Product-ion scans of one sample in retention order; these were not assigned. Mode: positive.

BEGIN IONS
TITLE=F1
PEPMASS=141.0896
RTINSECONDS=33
81.066 7
85.064 5
90.945 6
96.040 6
97.064 100
109.039 12
113.056 11
116.979 7
122.052 7
123.094 6
124.045 10
141.089 25
END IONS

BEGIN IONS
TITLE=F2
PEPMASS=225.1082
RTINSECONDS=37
89.054 9
91.050 9
109.063 9
119.087 7
120.062 7
122.059 11
139.070 10
143.083 8
145.076 8
147.066 7
151.086 12
153.056 13
155.067 9
156.057 13
158.071 5
160.104 8
164.055 9
164.116 6
167.059 9
167.141 7
175.045 13
178.085 8
181.090 8
189.040 11
191.035 7
191.091 16
197.039 6
197.080 13
203.060 6
206.080 21
206.112 8
209.054 7
209.111 9
216.065 9
221.011 6
225.109 100
END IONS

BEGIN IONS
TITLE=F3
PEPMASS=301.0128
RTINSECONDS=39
79.029 4
103.087 4
119.043 3
121.096 4
144.093 4
151.098 3
168.050 6
169.063 11
174.094 4
182.031 3
183.103 5
184.073 14
185.082 16
186.092 26
187.106 7
191.024 3
193.129 5
194.063 3
196.100 4
199.074 5
204.031 12
206.066 4
218.043 4
220.043 5
221.056 100
222.064 9
223.056 17
224.059 3
231.135 4
252.133 3
260.048 3
282.169 3
283.114 7
283.147 7
299.156 9
301.014 14
END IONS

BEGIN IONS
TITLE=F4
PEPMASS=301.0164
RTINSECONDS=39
77.010 3
80.043 2
86.059 2
87.033 2
97.065 3
108.068 2
124.046 3
139.051 2
139.116 3
139.965 3
153.103 3
159.078 5
175.148 3
177.016 2
184.074 4
185.081 18
186.090 22
187.025 2
193.049 2
202.049 2
204.035 7
207.088 2
219.044 7
221.058 100
222.059 9
223.054 17
226.067 2
232.076 3
239.094 2
265.074 2
283.167 5
288.084 3
299.081 3
299.116 2
299.145 8
301.019 15
END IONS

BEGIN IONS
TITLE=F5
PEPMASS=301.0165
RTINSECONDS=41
93.055 5
108.068 5
117.057 4
125.097 5
126.088 5
136.931 4
137.057 5
155.045 8
157.075 5
158.062 4
166.087 5
169.064 6
171.077 5
177.022 4
177.114 7
184.019 4
185.077 42
186.090 64
191.110 5
200.134 5
204.031 24
211.090 4
215.060 6
219.046 8
221.057 100
222.060 14
223.055 9
235.135 6
239.049 5
258.156 4
264.197 7
271.057 4
285.204 4
299.153 8
299.199 4
301.014 32
END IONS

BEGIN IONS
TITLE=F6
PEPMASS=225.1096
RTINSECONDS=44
81.071 8
83.050 6
123.081 7
137.026 7
137.100 8
138.055 5
139.042 4
147.115 5
151.110 10
153.081 6
155.065 4
167.020 8
168.102 6
178.053 7
181.120 5
182.054 5
187.116 5
189.127 7
196.091 6
197.079 5
206.082 10
207.121 10
213.053 8
215.013 5
220.041 5
225.109 100
END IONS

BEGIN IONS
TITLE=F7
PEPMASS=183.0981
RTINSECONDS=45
89.940 5
106.934 7
107.084 7
113.058 8
123.041 7
124.010 11
125.056 11
126.090 11
127.071 7
137.061 8
139.074 5
141.091 7
155.988 5
159.979 7
164.070 9
165.094 11
167.107 8
183.100 100
END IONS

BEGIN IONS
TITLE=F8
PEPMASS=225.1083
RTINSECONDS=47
87.043 9
106.063 6
134.026 8
143.038 6
152.144 8
156.106 6
157.085 5
160.082 7
162.088 5
164.083 10
164.106 5
165.050 6
170.117 8
176.068 6
177.115 6
178.129 6
179.069 6
191.106 6
195.020 8
195.962 6
203.056 8
207.065 5
208.036 8
221.029 8
225.111 100
END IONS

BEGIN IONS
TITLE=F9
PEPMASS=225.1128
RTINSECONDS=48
91.052 41
99.046 100
110.051 39
119.084 73
123.025 51
123.080 49
137.034 43
150.094 37
160.113 47
167.078 75
177.059 57
178.091 55
180.037 37
182.082 41
183.012 43
191.110 39
195.100 43
207.030 75
207.080 51
207.101 45
209.113 47
END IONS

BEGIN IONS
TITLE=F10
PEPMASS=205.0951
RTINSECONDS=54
98.097 4
118.067 14
123.083 5
125.047 4
130.067 13
135.075 7
142.062 4
143.037 5
144.083 11
146.060 25
151.075 11
159.090 4
160.085 5
161.078 5
163.942 6
169.083 26
171.064 4
174.075 5
177.065 10
187.094 4
188.070 100
189.076 11
189.126 3
191.044 4
195.025 5
198.054 7
200.070 4
201.046 7
203.055 7
203.091 6
END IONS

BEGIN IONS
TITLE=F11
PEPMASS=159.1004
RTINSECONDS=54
81.069 5
87.045 9
97.064 44
99.077 5
119.993 8
141.057 8
141.090 100
142.091 8
159.101 6
END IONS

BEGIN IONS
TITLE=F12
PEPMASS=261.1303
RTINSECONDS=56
107.085 9
109.063 12
114.096 10
118.023 9
125.062 8
149.099 13
155.105 6
163.053 10
171.084 9
173.122 8
181.085 5
183.106 9
188.070 9
194.888 11
195.989 6
200.078 7
206.153 9
207.140 16
216.039 9
224.161 7
227.086 8
227.125 13
232.151 10
243.180 7
244.127 6
248.037 5
251.082 7
261.133 100
END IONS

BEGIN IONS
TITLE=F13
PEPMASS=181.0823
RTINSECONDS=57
107.083 5
111.043 5
121.063 5
123.043 6
123.080 3
129.047 5
135.092 7
137.082 4
143.113 5
144.061 5
146.019 6
150.038 6
153.046 4
153.088 5
157.031 4
159.110 6
159.966 7
162.080 6
163.025 6
164.113 6
165.050 6
165.088 4
171.084 4
181.083 100
END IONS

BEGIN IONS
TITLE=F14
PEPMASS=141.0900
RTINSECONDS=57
85.065 13
97.064 100
109.041 9
114.092 5
118.045 39
119.048 5
122.059 4
123.045 5
123.085 7
125.096 9
127.045 9
134.957 4
141.091 49
END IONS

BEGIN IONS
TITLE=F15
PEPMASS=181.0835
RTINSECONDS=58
85.027 11
115.942 8
118.074 9
135.084 9
138.043 12
138.065 11
144.063 8
159.961 8
162.088 14
164.107 10
171.008 10
171.094 14
172.999 8
173.026 6
181.086 100
END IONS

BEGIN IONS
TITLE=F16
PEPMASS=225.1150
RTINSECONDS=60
111.042 44
121.104 46
123.081 63
123.117 54
137.059 63
151.077 100
159.073 49
165.092 56
166.122 49
171.122 46
178.069 51
182.985 49
187.100 39
188.100 51
190.964 39
195.054 51
196.022 46
196.131 39
201.005 46
207.056 63
207.141 68
209.155 95
END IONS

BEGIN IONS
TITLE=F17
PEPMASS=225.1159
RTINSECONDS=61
99.042 36
113.967 43
114.089 100
118.043 34
121.083 38
134.087 41
136.077 64
136.110 46
140.092 46
147.116 45
165.060 30
174.057 38
174.126 57
180.981 29
181.123 59
186.093 55
191.052 50
191.094 36
192.077 55
203.007 29
203.028 36
203.058 54
206.066 34
206.093 55
207.060 100
207.095 38
209.134 32
218.954 29
END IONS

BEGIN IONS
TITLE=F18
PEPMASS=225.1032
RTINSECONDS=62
87.044 54
97.064 36
102.091 48
107.045 40
111.080 40
140.048 48
142.967 78
146.028 66
167.095 48
169.087 50
170.091 38
180.041 36
188.050 50
189.127 34
190.058 36
190.962 52
192.026 34
193.026 76
194.031 100
207.080 40
207.129 36
208.179 58
214.089 50
END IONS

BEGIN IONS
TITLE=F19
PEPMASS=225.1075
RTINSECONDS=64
111.043 6
113.050 4
125.097 5
145.064 4
149.060 6
166.115 7
171.034 3
178.116 4
179.068 4
181.088 3
188.031 4
189.031 4
207.089 5
209.088 6
222.014 7
225.108 100
END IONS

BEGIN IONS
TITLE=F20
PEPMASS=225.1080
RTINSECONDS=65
83.029 7
96.090 5
123.109 5
138.056 7
147.115 5
149.098 5
152.020 3
157.988 4
158.058 7
165.051 4
166.123 6
176.050 4
179.072 4
181.046 5
185.057 4
191.020 6
206.079 5
206.987 4
207.097 6
207.141 11
208.092 3
209.148 5
223.100 4
225.111 100
END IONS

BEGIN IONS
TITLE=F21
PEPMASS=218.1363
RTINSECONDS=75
79.054 3
81.065 3
95.048 3
99.040 2
113.097 4
119.074 3
123.084 2
125.073 3
127.038 2
127.079 7
136.082 3
137.096 2
140.074 2
141.095 7
147.083 4
149.093 2
155.108 3
157.102 4
165.088 5
167.101 6
169.060 3
177.082 4
178.990 3
183.067 3
183.102 100
184.112 9
185.116 4
199.142 5
201.110 14
202.087 3
205.059 4
208.964 2
213.078 4
END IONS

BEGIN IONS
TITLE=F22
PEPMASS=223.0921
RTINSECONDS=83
95.051 2
98.998 1
99.034 2
112.083 2
131.051 2
133.029 2
158.969 2
161.056 2
165.086 1
166.056 3
176.065 1
186.085 2
188.099 2
195.139 1
201.032 2
204.141 3
207.017 1
207.073 2
213.064 3
216.989 2
223.093 100
END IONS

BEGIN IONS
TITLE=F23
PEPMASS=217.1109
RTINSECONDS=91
95.084 6
99.045 4
105.071 4
119.091 8
123.082 7
125.058 5
137.085 5
139.076 5
141.051 9
141.092 6
144.078 24
151.002 5
155.097 8
157.088 5
158.093 6
170.140 5
181.091 5
183.102 100
184.086 5
185.053 6
195.956 8
199.097 7
199.126 5
200.098 6
201.109 5
209.068 4
END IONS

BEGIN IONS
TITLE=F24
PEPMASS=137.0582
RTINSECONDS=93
96.041 5
105.043 4
122.036 11
137.058 100
END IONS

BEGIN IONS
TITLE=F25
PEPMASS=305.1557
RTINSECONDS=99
90.979 5
95.060 5
113.135 4
115.053 6
117.063 8
123.077 8
125.059 8
137.059 100
157.053 7
165.081 4
165.112 6
166.093 8
167.007 5
167.067 6
170.869 4
171.210 8
173.086 7
194.144 4
211.067 8
211.096 4
213.090 5
218.077 6
225.049 7
233.007 7
233.052 9
235.050 7
239.072 7
253.144 6
257.152 6
269.183 5
271.157 5
287.114 9
289.140 5
303.028 5
305.153 69
END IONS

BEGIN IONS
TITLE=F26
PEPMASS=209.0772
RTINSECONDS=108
119.048 6
121.072 7
123.073 5
125.057 5
131.049 5
133.102 9
137.105 5
139.036 4
140.104 5
148.065 5
151.108 5
153.094 8
163.077 6
163.128 5
165.141 8
168.147 5
173.047 5
173.152 7
181.096 8
184.064 4
191.077 11
193.055 4
193.123 5
209.078 100
END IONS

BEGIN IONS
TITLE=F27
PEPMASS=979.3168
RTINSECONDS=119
133.049 1
150.078 1
185.079 16
186.084 7
209.081 2
218.076 1
227.090 2
228.090 1
317.086 2
317.127 5
318.133 2
319.132 1
347.128 2
369.132 1
427.086 1
479.173 1
480.175 2
496.211 5
497.199 5
498.151 4
498.203 3
498.651 3
499.152 3
501.157 100
502.160 24
503.163 7
737.241 1
737.724 1
738.230 1
END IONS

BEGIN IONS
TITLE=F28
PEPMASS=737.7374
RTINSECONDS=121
154.058 6
178.064 8
185.078 40
185.137 7
186.088 9
219.014 6
241.150 6
243.164 13
244.136 8
260.149 52
260.178 7
261.029 6
261.145 11
265.090 13
277.075 8
288.042 7
295.107 7
297.127 13
306.770 8
340.097 7
344.087 7
347.129 6
432.127 6
487.130 11
493.437 9
498.150 100
499.152 14
500.143 7
500.171 8
501.152 39
502.132 9
503.130 7
517.131 19
535.137 11
632.195 7
734.961 8
END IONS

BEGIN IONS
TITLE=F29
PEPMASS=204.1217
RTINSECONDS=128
81.070 4
95.084 16
115.056 4
123.080 69
125.059 6
125.092 8
128.144 4
128.986 4
141.088 23
143.066 3
143.114 7
149.063 3
151.079 17
156.136 6
169.086 39
172.028 5
172.060 6
173.057 3
174.117 6
186.147 5
187.095 100
188.097 6
189.099 3
193.057 5
END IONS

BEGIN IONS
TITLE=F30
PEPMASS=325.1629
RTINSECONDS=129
97.028 7
103.076 8
114.057 9
115.056 6
123.033 6
125.059 7
139.036 7
145.102 9
146.103 7
153.061 7
165.089 8
175.029 8
175.148 9
180.097 8
181.140 7
205.077 7
217.075 8
220.092 9
221.077 7
232.056 7
233.066 6
240.071 8
271.156 10
273.108 8
279.109 8
281.122 7
289.187 9
305.101 7
307.131 8
307.152 7
307.199 9
308.164 7
308.218 7
323.145 47
323.211 10
325.165 100
END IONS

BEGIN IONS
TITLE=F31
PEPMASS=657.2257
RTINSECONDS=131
93.070 3
107.049 4
116.029 4
137.057 4
155.086 3
156.011 44
165.132 4
185.093 4
192.145 3
207.140 6
219.139 4
221.136 3
224.013 3
255.168 3
269.122 3
270.020 6
271.031 100
272.035 20
273.034 6
293.172 3
317.692 3
327.213 3
383.209 4
385.180 3
385.225 3
395.175 3
409.186 9
434.514 3
504.557 6
539.604 4
543.127 3
563.339 3
609.174 3
611.626 4
619.539 3
631.224 3
END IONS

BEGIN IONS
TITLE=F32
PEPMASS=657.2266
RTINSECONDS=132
81.031 7
92.009 4
108.044 4
121.062 5
125.095 6
131.086 8
133.059 4
156.011 31
157.019 5
159.122 4
207.135 9
227.133 5
229.130 4
255.156 4
269.147 4
271.030 100
272.036 20
273.029 8
295.155 4
311.093 4
316.204 4
323.189 4
324.131 6
325.161 11
353.164 4
387.907 4
388.746 4
409.182 7
411.181 5
422.274 4
499.057 5
544.136 4
564.175 4
587.015 4
638.566 4
657.229 4
END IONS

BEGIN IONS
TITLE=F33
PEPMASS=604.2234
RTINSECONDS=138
131.088 8
140.055 8
163.066 12
169.123 10
175.075 10
181.048 100
182.050 15
183.118 11
191.100 8
199.112 8
209.082 12
212.116 9
245.136 9
247.133 13
250.116 14
265.140 59
266.137 15
281.145 9
283.150 12
284.124 8
303.150 8
335.157 8
339.180 8
343.105 30
349.069 10
375.222 8
377.121 9
383.215 11
415.203 11
432.251 10
441.170 10
442.168 10
467.946 8
513.120 10
543.255 8
602.318 9
END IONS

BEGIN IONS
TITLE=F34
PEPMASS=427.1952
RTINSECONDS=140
98.987 8
121.092 4
125.000 13
134.057 8
145.085 5
147.082 5
149.102 5
159.113 7
165.052 7
167.108 5
170.129 4
184.074 100
185.072 8
186.070 5
187.110 6
193.082 13
193.140 5
203.093 5
210.191 5
221.054 5
223.128 4
225.110 15
235.127 7
239.126 5
247.136 5
265.144 54
266.147 19
276.093 7
276.173 5
314.130 5
323.092 4
335.185 4
349.058 4
407.216 7
425.201 9
427.196 6
END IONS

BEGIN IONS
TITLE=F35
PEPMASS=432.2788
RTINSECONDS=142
89.061 9
115.055 4
124.074 4
133.085 23
134.092 4
139.041 4
143.082 4
150.077 4
177.110 18
179.137 4
180.082 4
192.056 4
193.096 4
194.087 4
221.140 7
223.069 5
226.149 4
242.179 6
247.097 4
251.121 5
265.165 8
294.118 5
298.067 5
325.186 4
339.130 4
354.230 4
357.114 5
361.164 4
395.181 6
414.254 7
415.253 100
416.260 22
417.259 7
430.191 5
430.249 5
432.283 33
END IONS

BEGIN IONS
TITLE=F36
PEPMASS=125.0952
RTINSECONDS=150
79.053 13
84.043 7
84.959 8
97.101 18
107.085 11
125.095 100
END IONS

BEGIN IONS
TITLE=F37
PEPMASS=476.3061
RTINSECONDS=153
81.035 7
89.059 23
123.118 6
133.083 23
143.106 6
151.072 5
175.078 9
177.109 11
177.121 10
199.024 7
206.087 7
216.119 10
219.098 6
221.134 11
260.110 9
265.105 6
265.165 10
267.016 6
279.136 9
302.096 6
307.112 6
310.080 6
317.182 6
323.138 6
363.138 6
395.740 6
401.180 6
407.156 5
429.201 6
459.230 6
459.282 100
460.282 26
473.254 6
474.138 7
474.228 29
476.309 72
END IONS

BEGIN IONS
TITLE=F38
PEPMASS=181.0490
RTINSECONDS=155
93.070 4
114.030 4
121.064 8
123.003 6
123.080 9
135.078 5
138.028 6
149.052 6
151.038 4
153.151 4
158.043 12
163.128 4
165.093 5
168.051 3
177.982 5
181.048 100
END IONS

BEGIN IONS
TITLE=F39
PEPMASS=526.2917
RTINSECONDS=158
136.076 6
137.022 5
137.061 6
145.053 7
151.040 10
169.068 6
174.070 11
181.048 59
182.050 9
184.072 6
185.079 18
199.062 10
219.099 34
220.131 8
237.104 8
251.104 6
258.151 5
265.116 5
265.142 10
267.153 24
281.134 6
283.154 8
296.089 5
313.093 6
315.090 8
323.145 5
323.177 5
325.096 7
343.107 9
344.108 8
397.183 8
457.129 7
510.253 5
523.171 5
523.228 6
526.293 100
END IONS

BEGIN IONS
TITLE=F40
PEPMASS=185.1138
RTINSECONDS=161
81.032 6
100.083 8
127.072 14
133.977 6
137.094 6
149.096 6
155.031 9
161.059 6
165.068 8
166.120 9
167.098 15
168.068 8
181.954 5
185.114 100
END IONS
